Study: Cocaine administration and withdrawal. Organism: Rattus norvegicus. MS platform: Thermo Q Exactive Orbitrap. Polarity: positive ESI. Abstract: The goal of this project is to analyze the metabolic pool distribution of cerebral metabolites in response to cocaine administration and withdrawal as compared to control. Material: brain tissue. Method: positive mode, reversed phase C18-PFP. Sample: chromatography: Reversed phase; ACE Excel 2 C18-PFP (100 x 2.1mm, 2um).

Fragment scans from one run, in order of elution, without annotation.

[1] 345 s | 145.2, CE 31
<peaks>
85.1: 1.000
86.1: 0.060
99.1: 0.033
101.1: 0.024
103.1: 0.047
127.0: 0.535
</peaks>

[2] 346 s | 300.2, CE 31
<peaks>
145.1: 0.031
225.1: 0.077
249.3: 0.048
255.1: 0.069
257.1: 0.030
265.2: 0.047
267.1: 0.370
268.3: 0.040
269.1: 0.081
270.9: 0.173
273.0: 0.065
281.1: 0.117
282.4: 0.130
283.1: 1.000
</peaks>

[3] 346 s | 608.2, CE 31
<peaks>
547.2: 0.027
551.3: 0.022
558.7: 0.049
559.6: 0.131
561.5: 0.022
574.4: 0.040
575.4: 0.073
576.7: 0.046
577.5: 0.022
588.7: 0.054
589.5: 0.292
590.5: 0.333
591.3: 1.000
598.2: 0.023
</peaks>

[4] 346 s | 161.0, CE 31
<peaks>
118.2: 0.022
127.9: 0.023
129.1: 1.000
143.1: 0.056
</peaks>

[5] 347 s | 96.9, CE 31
<peaks>
55.1: 0.756
69.0: 1.000
79.0: 0.859
</peaks>

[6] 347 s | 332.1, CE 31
<peaks>
252.9: 0.021
273.1: 0.031
285.0: 0.054
287.1: 0.043
289.1: 0.037
299.0: 0.504
300.1: 0.050
301.1: 0.037
302.8: 0.040
304.5: 0.023
313.2: 0.140
314.2: 0.061
315.2: 1.000
316.2: 0.041
</peaks>

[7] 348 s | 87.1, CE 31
<peaks>
55.1: 1.000
57.2: 0.107
69.2: 0.692
</peaks>

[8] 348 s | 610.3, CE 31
<peaks>
221.2: 0.053
267.0: 0.152
281.1: 0.095
355.1: 0.720
356.1: 0.088
371.0: 0.064
560.4: 0.058
561.5: 0.046
575.5: 0.036
577.2: 0.081
590.7: 0.096
591.5: 0.761
592.3: 1.000
593.2: 0.422
</peaks>

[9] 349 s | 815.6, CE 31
<peaks>
559.4: 0.030
629.4: 0.025
651.5: 0.029
738.5: 0.080
754.6: 0.032
755.4: 0.023
782.3: 0.045
783.6: 0.050
784.4: 0.033
795.5: 0.036
797.5: 1.000
798.6: 0.033
813.6: 0.079
815.8: 0.047
</peaks>

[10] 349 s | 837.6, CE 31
<peaks>
654.7: 0.035
778.5: 1.000
</peaks>

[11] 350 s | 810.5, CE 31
<peaks>
288.9: 1.000
360.3: 0.084
361.0: 0.312
431.7: 0.099
433.0: 0.444
503.6: 0.086
504.4: 0.155
505.1: 0.347
576.8: 0.256
649.0: 0.199
720.7: 0.074
721.3: 0.072
749.4: 0.088
793.2: 0.675
</peaks>

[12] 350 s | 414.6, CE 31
<peaks>
216.8: 0.313
225.2: 0.540
295.3: 0.457
301.1: 0.765
302.2: 0.225
353.9: 0.218
369.1: 0.403
371.2: 1.000
381.1: 0.336
382.3: 0.282
383.3: 0.245
387.2: 0.221
389.3: 0.260
397.2: 0.945
</peaks>

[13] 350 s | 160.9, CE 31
<peaks>
117.1: 0.026
118.2: 0.021
128.2: 0.060
129.0: 1.000
133.1: 0.021
142.0: 0.028
143.1: 0.069
144.1: 0.023
</peaks>

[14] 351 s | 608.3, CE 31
<peaks>
324.6: 0.021
325.2: 0.087
547.3: 0.076
558.2: 0.028
559.5: 0.112
574.6: 0.027
575.3: 0.221
576.3: 0.071
577.4: 0.027
589.0: 0.059
590.1: 0.448
591.2: 1.000
592.4: 0.049
593.2: 0.033
</peaks>

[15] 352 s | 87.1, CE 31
<peaks>
55.1: 1.000
57.2: 0.065
59.3: 0.023
69.1: 0.625
</peaks>

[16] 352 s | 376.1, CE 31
<peaks>
359.1: 1.000
</peaks>

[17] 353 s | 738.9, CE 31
<peaks>
289.0: 0.602
345.3: 0.132
347.3: 0.166
361.0: 0.148
432.6: 0.223
504.4: 0.211
691.8: 0.135
693.2: 0.143
705.7: 0.133
706.7: 0.181
707.7: 0.150
719.2: 0.174
720.0: 0.153
721.1: 1.000
</peaks>

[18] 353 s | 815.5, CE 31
<peaks>
653.4: 0.022
711.5: 0.032
738.4: 0.047
747.2: 0.036
765.9: 0.029
768.4: 0.038
781.9: 0.021
782.8: 0.038
796.1: 0.028
797.6: 1.000
804.5: 0.021
</peaks>

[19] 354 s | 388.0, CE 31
<peaks>
296.3: 0.253
326.4: 0.275
327.1: 0.431
329.2: 0.255
341.1: 0.279
355.1: 1.000
356.3: 0.365
357.1: 0.469
359.1: 0.888
369.3: 0.434
370.2: 0.411
371.1: 0.955
372.6: 0.246
376.9: 0.339
</peaks>

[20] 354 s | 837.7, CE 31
<peaks>
654.6: 0.036
778.5: 1.000
779.5: 0.057
</peaks>

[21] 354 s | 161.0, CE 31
<peaks>
129.0: 1.000
143.1: 0.031
</peaks>

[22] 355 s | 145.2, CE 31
<peaks>
85.1: 1.000
86.2: 0.070
99.1: 0.039
100.9: 0.027
103.2: 0.049
127.0: 0.533
</peaks>

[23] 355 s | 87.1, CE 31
<peaks>
55.1: 1.000
57.2: 0.078
69.1: 0.673
87.2: 0.028
</peaks>

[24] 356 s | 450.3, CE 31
<peaks>
145.1: 0.105
197.1: 0.092
288.9: 0.367
377.5: 0.087
389.1: 0.100
390.2: 0.090
403.1: 0.095
405.2: 0.085
417.3: 0.440
418.2: 0.166
420.7: 0.169
431.1: 0.156
432.0: 0.206
432.9: 1.000
</peaks>

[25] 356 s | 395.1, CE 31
<peaks>
153.1: 1.000
264.1: 0.052
264.8: 0.273
</peaks>

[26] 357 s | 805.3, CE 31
<peaks>
264.5: 0.359
607.7: 0.450
651.0: 0.278
653.2: 0.299
668.5: 0.412
746.1: 0.389
761.1: 0.354
771.5: 0.441
774.0: 1.000
775.8: 0.266
776.8: 0.304
786.2: 0.394
787.0: 0.346
793.6: 0.322
</peaks>

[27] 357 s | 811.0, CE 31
<peaks>
417.3: 1.000
</peaks>

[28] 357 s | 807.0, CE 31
<peaks>
264.4: 0.565
608.2: 1.000
609.2: 0.167
609.9: 0.275
625.8: 0.155
626.6: 0.219
645.5: 0.147
651.0: 0.140
668.0: 0.115
762.5: 0.129
776.3: 0.130
784.4: 0.256
788.2: 0.146
799.1: 0.123
</peaks>

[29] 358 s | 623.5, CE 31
<peaks>
314.0: 0.061
370.1: 0.180
370.7: 0.042
426.1: 1.000
426.9: 0.216
453.1: 0.031
475.2: 0.032
514.9: 0.024
587.2: 0.062
</peaks>

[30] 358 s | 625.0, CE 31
<peaks>
314.1: 0.024
314.9: 0.033
370.3: 0.142
371.3: 0.117
426.4: 1.000
427.4: 0.603
428.2: 0.142
587.2: 0.029
589.2: 0.023
</peaks>

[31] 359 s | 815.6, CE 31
<peaks>
417.3: 0.189
418.3: 0.404
419.3: 0.362
420.4: 0.148
617.1: 0.068
632.9: 0.026
688.4: 0.030
738.6: 0.055
768.4: 0.041
769.2: 0.039
782.2: 0.039
791.2: 0.022
797.0: 0.054
797.6: 1.000
</peaks>

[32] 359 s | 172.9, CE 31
<peaks>
141.0: 1.000
</peaks>

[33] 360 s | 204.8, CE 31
<peaks>
84.2: 0.056
122.3: 0.034
154.2: 0.037
160.1: 0.101
161.0: 1.000
163.1: 0.069
169.1: 0.051
170.0: 0.238
172.1: 0.106
173.0: 0.088
177.1: 0.033
179.0: 0.147
186.0: 0.232
187.1: 0.625
</peaks>

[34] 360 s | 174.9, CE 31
<peaks>
142.2: 0.031
143.1: 1.000
</peaks>

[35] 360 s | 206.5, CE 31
<peaks>
151.2: 0.151
161.1: 0.164
162.1: 0.227
163.0: 0.195
164.3: 0.086
174.0: 1.000
175.1: 0.271
177.0: 0.239
178.2: 0.090
179.1: 0.396
188.1: 0.341
189.0: 0.333
191.2: 0.147
192.0: 0.082
</peaks>

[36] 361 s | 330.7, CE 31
<peaks>
297.0: 0.046
297.9: 0.396
298.8: 1.000
315.6: 0.045
316.5: 0.105
</peaks>

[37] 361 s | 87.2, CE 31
<peaks>
55.1: 1.000
57.2: 0.071
69.2: 0.559
87.2: 0.030
</peaks>

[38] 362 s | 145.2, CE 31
<peaks>
85.1: 1.000
86.2: 0.077
99.1: 0.025
101.0: 0.161
103.1: 0.049
127.1: 0.503
</peaks>

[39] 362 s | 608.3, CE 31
<peaks>
268.3: 0.082
340.4: 0.023
541.4: 0.022
557.9: 0.020
558.7: 0.045
559.5: 0.101
561.0: 0.027
574.6: 0.025
575.4: 0.047
576.7: 0.027
589.5: 0.117
590.4: 0.700
591.3: 1.000
</peaks>

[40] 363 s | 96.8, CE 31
<peaks>
55.2: 1.000
68.2: 0.418
68.9: 0.945
78.8: 0.246
97.0: 0.168
</peaks>

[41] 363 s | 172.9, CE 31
<peaks>
141.0: 1.000
</peaks>

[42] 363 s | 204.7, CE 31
<peaks>
60.2: 0.040
84.2: 0.039
145.2: 0.031
160.0: 0.059
161.0: 0.543
169.2: 0.164
170.1: 0.295
172.0: 0.138
173.0: 0.091
177.0: 0.037
179.0: 0.107
186.0: 0.696
187.1: 1.000
188.0: 0.061
</peaks>

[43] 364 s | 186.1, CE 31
<peaks>
110.1: 1.000
111.2: 0.105
123.1: 0.084
126.1: 0.147
139.0: 0.126
141.0: 0.077
143.0: 0.113
153.1: 0.197
154.1: 0.078
155.1: 0.077
157.0: 0.113
167.0: 0.824
168.1: 0.250
169.0: 0.444
</peaks>

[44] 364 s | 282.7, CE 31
<peaks>
153.0: 0.141
222.2: 0.086
223.1: 0.089
236.2: 0.149
237.0: 0.189
239.0: 0.144
247.2: 0.196
250.0: 0.264
251.1: 0.572
253.2: 0.076
264.2: 0.283
265.1: 1.000
266.9: 0.181
268.9: 0.071
</peaks>

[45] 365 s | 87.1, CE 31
<peaks>
55.2: 1.000
57.1: 0.100
69.1: 0.755
87.2: 0.025
</peaks>

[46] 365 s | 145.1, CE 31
<peaks>
85.1: 1.000
86.2: 0.062
99.2: 0.021
101.0: 0.051
103.1: 0.044
127.1: 0.430
</peaks>

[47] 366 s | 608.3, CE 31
<peaks>
268.4: 0.080
323.3: 0.219
324.3: 0.044
340.6: 0.042
557.4: 0.025
558.8: 0.030
559.5: 0.068
573.5: 0.027
588.6: 0.032
589.3: 0.170
591.0: 1.000
</peaks>

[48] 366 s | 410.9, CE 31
<peaks>
153.0: 1.000
154.1: 0.559
278.8: 0.333
298.2: 0.243
332.3: 0.223
349.2: 0.396
350.2: 0.620
351.1: 0.653
365.2: 0.286
367.3: 0.293
378.2: 0.422
379.1: 0.729
392.2: 0.663
393.2: 0.540
</peaks>

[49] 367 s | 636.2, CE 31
<peaks>
268.4: 0.228
347.2: 0.122
349.2: 0.629
350.1: 0.120
351.3: 1.000
352.3: 0.072
368.7: 0.065
455.2: 0.073
575.3: 0.079
589.2: 0.104
603.1: 0.205
616.7: 0.404
617.5: 0.347
618.4: 0.077
</peaks>

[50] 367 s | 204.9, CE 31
<peaks>
84.1: 0.067
154.1: 0.030
158.3: 0.039
160.1: 0.051
161.0: 0.677
169.2: 0.104
170.1: 0.284
172.0: 0.068
173.0: 0.080
177.0: 0.048
179.0: 0.130
186.0: 0.367
187.1: 1.000
188.1: 0.054
</peaks>

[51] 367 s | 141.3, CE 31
<peaks>
58.1: 0.057
84.1: 0.973
85.1: 0.285
97.1: 0.252
109.0: 1.000
123.1: 0.058
124.1: 0.025
127.1: 0.237
141.1: 0.071
</peaks>

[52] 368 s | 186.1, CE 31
<peaks>
110.1: 1.000
111.2: 0.080
123.2: 0.062
126.2: 0.080
139.1: 0.093
140.2: 0.055
143.0: 0.073
149.2: 0.051
153.0: 0.178
154.1: 0.117
157.0: 0.097
167.1: 0.604
168.1: 0.222
169.1: 0.282
</peaks>

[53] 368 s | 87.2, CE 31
<peaks>
55.1: 1.000
57.2: 0.103
69.1: 0.732
</peaks>

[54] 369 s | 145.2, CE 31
<peaks>
85.1: 1.000
86.2: 0.070
99.1: 0.022
101.0: 0.037
103.1: 0.054
127.1: 0.475
</peaks>

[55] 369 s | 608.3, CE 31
<peaks>
267.2: 0.038
268.4: 0.079
340.5: 0.027
551.3: 0.023
557.3: 0.095
558.3: 0.034
559.4: 0.161
574.7: 0.044
575.4: 0.048
576.3: 0.028
589.2: 0.781
590.5: 1.000
591.4: 0.970
</peaks>

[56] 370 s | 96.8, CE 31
<peaks>
55.2: 1.000
68.9: 0.908
69.8: 0.276
79.1: 0.207
</peaks>

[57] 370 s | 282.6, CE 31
<peaks>
153.0: 1.000
223.2: 0.153
236.0: 0.106
237.0: 0.238
238.0: 0.072
239.0: 0.101
246.5: 0.075
247.4: 0.119
250.0: 0.295
251.1: 0.374
253.1: 0.109
263.4: 0.076
264.4: 0.488
265.2: 0.697
</peaks>

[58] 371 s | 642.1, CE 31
<peaks>
363.5: 0.118
591.4: 0.114
595.2: 0.245
599.7: 0.093
605.3: 0.255
606.5: 0.132
609.6: 0.224
610.8: 0.191
614.3: 0.096
619.8: 0.128
622.6: 1.000
623.5: 0.634
624.5: 0.304
629.2: 0.187
</peaks>

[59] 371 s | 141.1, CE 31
<peaks>
58.1: 0.033
84.1: 0.629
85.2: 0.158
97.0: 0.133
109.0: 1.000
122.1: 0.021
123.1: 0.043
127.1: 0.245
141.1: 0.055
</peaks>

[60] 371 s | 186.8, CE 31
<peaks>
111.1: 0.184
123.1: 0.126
126.1: 0.135
127.1: 0.124
129.2: 0.481
140.3: 0.113
143.0: 0.165
151.1: 0.120
154.0: 0.225
155.1: 0.908
159.1: 0.161
168.2: 0.447
169.1: 1.000
170.0: 0.234
</peaks>

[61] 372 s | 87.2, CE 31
<peaks>
55.2: 1.000
57.1: 0.080
69.2: 0.748
87.0: 0.021
</peaks>

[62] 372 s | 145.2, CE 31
<peaks>
85.1: 1.000
86.1: 0.062
101.0: 0.028
103.1: 0.049
127.0: 0.418
</peaks>

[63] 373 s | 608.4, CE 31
<peaks>
267.2: 0.030
558.4: 0.045
559.4: 0.134
561.3: 0.023
563.5: 0.022
575.0: 0.036
589.5: 0.285
590.4: 0.969
591.3: 1.000
</peaks>

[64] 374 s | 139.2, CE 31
<peaks>
107.0: 0.619
121.1: 1.000
125.0: 0.113
139.0: 0.122
</peaks>

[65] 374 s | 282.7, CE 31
<peaks>
210.6: 0.108
222.8: 0.121
236.2: 0.158
237.1: 0.316
239.1: 0.159
247.2: 0.120
249.9: 0.474
251.0: 0.738
253.1: 0.189
254.0: 0.175
255.0: 0.220
264.3: 0.435
265.1: 1.000
268.8: 0.132
</peaks>

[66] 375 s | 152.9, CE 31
<peaks>
107.1: 0.025
121.1: 1.000
135.0: 0.105
139.0: 0.207
</peaks>

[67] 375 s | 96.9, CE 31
<peaks>
55.0: 1.000
68.2: 0.285
69.2: 0.927
79.4: 0.483
80.1: 0.118
82.6: 0.450
</peaks>

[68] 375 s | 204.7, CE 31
<peaks>
60.2: 0.070
126.1: 0.056
154.1: 0.060
159.1: 0.055
160.1: 0.079
161.0: 0.848
169.1: 0.124
170.1: 0.210
172.0: 0.172
173.0: 0.185
177.0: 0.089
179.1: 0.163
186.1: 1.000
187.1: 0.909
</peaks>

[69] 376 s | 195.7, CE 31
<peaks>
137.2: 0.021
151.0: 0.028
154.1: 0.053
164.0: 1.000
177.1: 0.024
178.0: 0.045
</peaks>

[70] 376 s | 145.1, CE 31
<peaks>
85.1: 0.585
86.2: 0.042
99.1: 0.183
103.2: 0.030
127.1: 1.000
</peaks>

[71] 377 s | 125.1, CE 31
<peaks>
93.0: 0.108
107.1: 1.000
125.0: 0.097
</peaks>

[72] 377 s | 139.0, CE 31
<peaks>
107.1: 0.570
121.1: 1.000
125.1: 0.099
139.1: 0.106
</peaks>

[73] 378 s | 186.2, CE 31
<peaks>
110.1: 1.000
111.2: 0.084
123.2: 0.070
126.2: 0.156
139.1: 0.102
140.1: 0.103
151.2: 0.071
153.2: 0.094
153.9: 0.405
157.1: 0.148
158.1: 0.090
167.1: 0.785
168.2: 0.506
169.0: 0.469
</peaks>

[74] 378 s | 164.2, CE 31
<peaks>
107.1: 0.030
118.0: 0.232
132.0: 1.000
133.1: 0.091
134.0: 0.568
135.0: 0.022
150.0: 0.059
</peaks>

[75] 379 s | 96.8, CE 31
<peaks>
55.2: 0.373
65.2: 0.031
68.1: 0.037
69.1: 1.000
79.2: 0.456
82.0: 0.066
97.1: 0.122
</peaks>

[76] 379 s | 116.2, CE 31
<peaks>
70.1: 0.793
74.2: 0.022
83.3: 0.040
84.1: 1.000
87.1: 0.073
88.1: 0.043
97.1: 0.062
98.1: 0.039
</peaks>

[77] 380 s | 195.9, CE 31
<peaks>
164.0: 1.000
</peaks>

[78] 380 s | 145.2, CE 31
<peaks>
85.1: 0.565
86.1: 0.040
99.1: 0.192
103.1: 0.025
127.0: 1.000
</peaks>

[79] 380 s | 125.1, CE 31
<peaks>
93.1: 0.110
107.0: 1.000
125.0: 0.109
</peaks>

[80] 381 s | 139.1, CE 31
<peaks>
83.1: 0.027
95.1: 0.025
107.1: 0.440
121.1: 1.000
125.1: 0.078
139.0: 0.079
</peaks>

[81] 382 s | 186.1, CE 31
<peaks>
110.1: 1.000
111.1: 0.102
123.1: 0.093
126.2: 0.180
139.1: 0.138
140.1: 0.114
149.2: 0.102
154.0: 0.264
157.1: 0.175
158.1: 0.100
167.1: 0.958
168.1: 0.453
169.0: 0.525
170.0: 0.131
</peaks>

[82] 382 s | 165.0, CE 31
<peaks>
118.0: 0.224
119.0: 0.023
123.1: 0.023
132.0: 0.908
133.0: 1.000
134.0: 0.506
134.9: 0.034
149.9: 0.048
150.9: 0.021
</peaks>

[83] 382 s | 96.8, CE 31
<peaks>
55.0: 0.104
67.1: 0.188
68.0: 0.603
69.1: 1.000
79.1: 0.982
96.9: 0.165
</peaks>

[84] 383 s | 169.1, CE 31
<peaks>
107.2: 0.072
109.2: 0.056
123.1: 0.180
124.1: 0.034
125.1: 0.046
126.2: 0.034
133.1: 0.025
136.2: 0.029
137.0: 0.478
140.1: 0.068
141.2: 0.336
150.3: 0.144
151.1: 1.000
152.1: 0.081
</peaks>

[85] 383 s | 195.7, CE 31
<peaks>
164.0: 1.000
</peaks>

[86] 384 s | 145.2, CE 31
<peaks>
85.1: 0.519
86.2: 0.031
99.1: 0.209
103.2: 0.024
127.0: 1.000
</peaks>

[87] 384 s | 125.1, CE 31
<peaks>
93.0: 0.114
107.0: 1.000
125.0: 0.095
</peaks>

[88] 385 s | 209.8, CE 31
<peaks>
139.1: 0.131
163.0: 0.189
164.0: 0.093
166.2: 0.032
167.2: 0.143
177.2: 0.136
177.9: 1.000
179.2: 0.030
180.0: 0.046
181.1: 0.031
182.0: 0.062
191.0: 0.103
192.1: 0.120
193.2: 0.025
</peaks>

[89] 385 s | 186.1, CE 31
<peaks>
110.1: 1.000
111.2: 0.104
123.1: 0.113
126.1: 0.160
139.1: 0.140
140.1: 0.150
151.1: 0.116
153.0: 0.101
154.0: 0.302
157.2: 0.279
167.0: 0.968
168.1: 0.484
169.0: 0.835
170.1: 0.197
</peaks>

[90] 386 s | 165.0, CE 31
<peaks>
118.0: 0.212
119.0: 0.026
123.2: 0.025
132.0: 0.921
133.0: 1.000
134.0: 0.549
135.0: 0.033
147.1: 0.024
149.9: 0.047
150.9: 0.025
</peaks>

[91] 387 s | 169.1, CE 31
<peaks>
107.1: 0.086
109.1: 0.064
123.1: 0.167
124.1: 0.024
125.1: 0.039
126.0: 0.029
127.1: 0.023
136.3: 0.032
137.0: 0.285
140.1: 0.054
141.1: 0.380
150.2: 0.129
151.1: 1.000
152.1: 0.065
</peaks>
